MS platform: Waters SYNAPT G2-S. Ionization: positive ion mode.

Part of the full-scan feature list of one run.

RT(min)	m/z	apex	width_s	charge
4.24	263.128	1.0e3	5	-
4.24	352.065	8.0e2	7	-
4.26	281.194	1.6e3	15	-
4.26	236.190	1.5e3	15	-
4.26	166.002	1.2e3	7	-
4.26	189.034	1.2e3	15	-
4.26	506.336	1.1e3	8	-
4.26	267.141	1.1e3	8	-
4.26	221.051	1.0e3	9	-
4.26	110.080	9.8e2	13	-
4.26	241.089	8.6e2	6	-
4.33	339.279	1.4e3	9	-
4.33	353.293	1.3e3	12	-
4.33	249.130	1.3e3	6	-
4.33	287.257	1.2e3	11	-
4.33	335.245	1.2e3	11	-
4.33	195.115	1.1e3	17	-
4.33	177.075	9.0e2	11	-
4.33	268.160	7.6e2	9	-
4.33	132.113	5.9e2	8	-
4.38	497.281	1.5e3	9	-
4.38	131.012	6.1e2	8	-
4.40	231.075	1.5e3	8	-
4.40	253.162	1.5e3	12	-
4.40	365.163	1.4e3	12	-
4.40	175.134	1.2e3	10	-
4.40	149.036	1.2e3	12	-
4.40	302.169	8.7e2	8	-
4.40	352.065	6.1e2	7	-
4.40	152.055	4.4e2	6	-
4.54	221.134	1.6e3	8	-
4.54	445.355	9.2e2	7	-
4.54	110.080	8.5e2	12	-
4.54	206.033	7.6e2	10	-
4.54	121.968	6.7e2	10	-
4.54	157.588	4.6e2	16	-
4.59	251.150	1.1e3	7	-
4.59	439.092	7.9e2	7	-
4.59	156.025	3.4e2	7	-
4.66	317.076	1.2e3	8	-
4.66	525.332	8.5e2	8	-
4.74	221.134	1.6e3	9	-
4.74	223.224	1.6e3	6	-
4.74	295.173	1.3e3	11	-
4.74	309.239	1.3e3	5	-
4.74	249.130	1.1e3	4	-
4.74	241.020	9.8e2	4	-
4.74	309.228	8.9e2	9	-
4.74	273.245	6.8e2	5	-
4.74	609.357	5.7e2	10	-
4.83	263.220	6.6e2	8	-
4.84	331.214	1.5e3	5	-
4.84	121.050	1.4e3	7	-
4.84	261.204	1.2e3	11	-
4.84	321.157	1.2e3	13	-
4.84	315.219	1.1e3	9	-
4.84	223.224	1.0e3	7	-
4.84	271.191	9.8e2	7	-
4.84	261.130	8.5e2	6	-
4.84	289.237	8.2e2	5	-
4.84	178.150	7.3e2	8	-
4.84	317.074	6.9e2	7	-
4.84	167.084	5.7e2	10	-
4.84	316.186	5.3e2	10	-
4.84	367.196	4.9e2	7	-
4.84	169.098	2.7e2	4	-
